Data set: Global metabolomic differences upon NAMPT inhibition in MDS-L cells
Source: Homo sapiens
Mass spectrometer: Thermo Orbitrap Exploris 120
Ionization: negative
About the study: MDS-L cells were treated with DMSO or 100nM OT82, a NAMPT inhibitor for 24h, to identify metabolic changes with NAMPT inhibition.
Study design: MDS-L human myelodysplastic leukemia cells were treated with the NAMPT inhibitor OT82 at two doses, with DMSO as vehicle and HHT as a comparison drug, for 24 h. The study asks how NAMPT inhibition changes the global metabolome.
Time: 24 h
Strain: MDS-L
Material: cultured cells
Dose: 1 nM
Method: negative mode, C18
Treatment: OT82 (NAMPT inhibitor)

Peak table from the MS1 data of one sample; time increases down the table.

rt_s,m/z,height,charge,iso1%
105,151.043,7.3e4,-,-
105,271.070,7.1e4,-,-
105,179.035,5.2e4,-,-
105,513.155,4.4e4,-,-
105,288.948,4.1e4,-,-
105,124.052,3.4e4,-,-
105,178.966,3.3e4,-,-
106,177.968,3.3e5,-,-
106,220.960,2.3e5,-,-
106,309.102,1.8e5,-,-
106,213.964,1.5e5,-,-
106,183.103,1.4e5,-,-
106,262.521,1.1e5,-,-
106,185.028,1.1e5,-,-
106,206.944,3.7e4,-,-
106,129.976,3.5e4,-,-
106,162.056,3.4e4,-,-
106,238.913,3.2e4,-,-
106,201.026,3.4e5,-,-
106,187.010,1.4e5,1,20
106,389.182,1.3e5,-,-
106,200.129,6.3e4,-,-
106,151.076,5.8e4,-,-
106,233.082,4.8e4,-,-
106,151.040,4.7e4,-,-
106,207.012,1.5e5,-,-
106,360.239,1.3e5,-,-
106,171.048,7.2e4,-,-
106,367.140,2.9e4,-,-
107,371.059,7.6e4,-,-
107,176.950,7.5e4,-,-
107,182.010,6.6e4,-,-
107,256.155,6.5e4,-,-
107,130.965,5.6e4,-,-
107,369.155,5.1e4,-,-
107,385.150,4.6e4,-,-
107,325.129,4.2e4,-,-
107,285.098,3.4e4,-,-
107,323.150,3.0e4,-,-
107,287.150,2.4e5,-,-
107,243.124,1.4e5,-,-
107,213.113,1.2e5,-,-
107,255.124,1.2e5,-,-
107,235.979,9.1e4,-,-
107,231.124,8.4e4,-,-
107,285.182,7.2e4,-,-
107,443.192,5.0e4,-,-
107,258.171,3.7e4,-,-
107,177.040,3.4e4,-,-
107,427.161,3.4e4,-,-
107,411.166,3.3e4,-,-
107,159.103,2.8e5,-,-
107,403.197,2.6e5,-,-
107,215.083,2.1e5,-,-
107,433.017,1.9e5,-,-
107,157.087,1.4e5,-,-
107,391.050,1.0e5,-,-
107,417.074,9.9e4,-,-
107,236.977,8.7e4,-,-
107,122.025,8.4e4,-,-
107,365.118,7.9e4,-,-
107,114.020,5.5e4,-,-
107,399.166,5.2e4,-,-
107,383.171,5.2e4,-,-
107,473.239,4.2e4,-,-
107,304.959,3.5e4,-,-
107,573.177,2.2e5,1,31
107,341.161,1.1e5,-,-
107,249.032,7.9e4,-,-
107,356.103,7.2e4,-,-
107,271.166,7.2e4,-,-
107,131.035,6.5e4,-,-
107,443.229,6.4e4,-,-
107,203.023,6.1e4,-,-
107,244.985,6.1e4,-,-
107,231.160,6.0e4,-,-
107,342.088,6.0e4,-,-
107,413.218,5.7e4,-,-
107,413.182,5.6e4,-,-
107,172.106,5.5e4,-,-
107,311.127,5.4e4,-,-
107,441.213,5.4e4,-,-
107,202.026,4.8e4,-,-
107,237.975,4.6e4,-,-
107,471.224,4.6e4,-,-
107,203.129,4.5e4,-,-
107,191.056,4.1e4,-,-
107,411.202,3.9e4,-,-
107,209.155,3.6e4,-,-
107,469.208,3.4e4,-,-
107,425.181,3.3e4,-,-
108,165.056,2.5e5,-,-
108,275.150,2.1e5,-,-
108,285.171,1.2e5,-,-
108,283.155,1.2e5,-,-
108,238.969,1.0e5,-,-
108,347.135,7.2e4,-,-
108,457.208,6.4e4,-,-
108,99.009,6.4e4,-,-
108,287.186,4.6e4,-,-
108,457.244,3.8e4,-,-
108,485.239,3.5e4,-,-
108,137.036,3.3e4,-,-
108,205.087,3.2e4,-,-
108,455.192,2.9e4,-,-
108,257.139,3.1e5,1,13
108,236.096,2.8e5,-,-
108,269.139,1.5e5,-,-
108,218.986,1.0e5,-,-
108,239.129,9.4e4,-,-
108,193.090,7.9e4,-,-
108,371.207,7.1e4,-,-
108,397.187,6.1e4,-,-
108,427.197,5.6e4,-,-
108,205.072,5.4e4,-,-
108,337.106,5.1e4,-,-
108,382.129,4.7e4,-,-
108,100.934,4.4e4,-,-
108,499.219,3.5e4,-,-
108,501.234,3.2e4,-,-
108,113.061,3.1e4,-,-
108,301.166,3.6e5,1,13
108,374.221,2.8e5,1,23
108,245.139,2.3e5,-,-
108,247.072,1.3e5,-,-
108,355.110,1.3e5,-,-
108,319.133,1.2e5,-,-
108,398.266,1.1e5,-,-
108,401.241,1.1e5,-,-
108,384.250,1.0e5,-,-
108,297.171,9.2e4,-,-
108,242.070,7.7e4,-,-
108,381.132,6.8e4,-,-
108,277.123,6.6e4,-,-
108,357.107,6.2e4,-,-
108,545.260,4.8e4,-,-
108,367.176,4.6e4,-,-
108,143.021,3.7e4,-,-
108,129.019,3.2e4,-,-
108,381.192,3.1e4,-,-
108,249.078,3.6e5,-,-
108,173.118,3.0e5,-,-
108,273.134,1.8e5,-,-
108,519.149,1.2e5,-,-
108,569.265,9.1e4,-,-
108,217.108,9.0e4,-,-
108,237.113,5.6e4,-,-
108,339.181,5.4e4,-,-
108,383.208,4.9e4,-,-
109,487.306,3.1e5,1,29
109,268.983,2.9e5,-,-
109,514.325,1.5e5,-,-
109,289.166,1.3e5,-,-
109,312.973,1.3e5,-,-
109,301.121,1.2e5,-,-
109,511.350,8.9e4,-,-
109,497.334,7.5e4,-,-
109,369.192,6.7e4,-,-
109,258.171,6.5e4,-,-
109,207.051,5.6e4,-,-
109,511.183,5.4e4,-,-
109,627.408,4.8e4,-,-
109,373.223,3.8e4,-,-
109,345.155,2.9e5,1,20
109,287.114,2.2e5,1,18
109,303.145,1.9e5,-,-
109,333.156,1.5e5,-,-
109,259.119,1.1e5,-,-
109,323.090,9.1e4,-,-
109,301.202,6.7e4,-,-
109,207.103,5.7e4,-,-
109,225.062,5.1e4,-,-
109,269.085,4.6e4,-,-
109,453.212,4.2e4,-,-
109,118.016,4.1e4,-,-
109,115.076,3.6e5,-,-
109,227.129,2.2e5,-,-
109,279.127,1.8e5,-,-
109,498.290,1.6e5,1,34
109,201.077,1.4e5,-,-
109,157.069,1.2e5,-,-
109,162.046,1.1e5,-,-
109,262.096,1.1e5,-,-
109,180.056,8.2e4,-,-
109,361.150,7.6e4,-,-
109,213.077,7.0e4,-,-
109,281.143,7.0e4,-,-
109,181.053,6.7e4,-,-
109,245.176,5.6e4,-,-
109,163.025,5.5e4,-,-
109,390.185,4.9e4,-,-
109,369.132,4.6e4,-,-
109,97.030,4.2e4,-,-
109,427.234,3.9e4,-,-
110,375.166,1.8e5,1,26
110,448.307,1.4e5,1,34
110,211.061,1.1e5,-,-
110,344.979,5.6e4,-,-
110,353.160,4.9e4,-,-
110,342.001,4.8e4,-,-
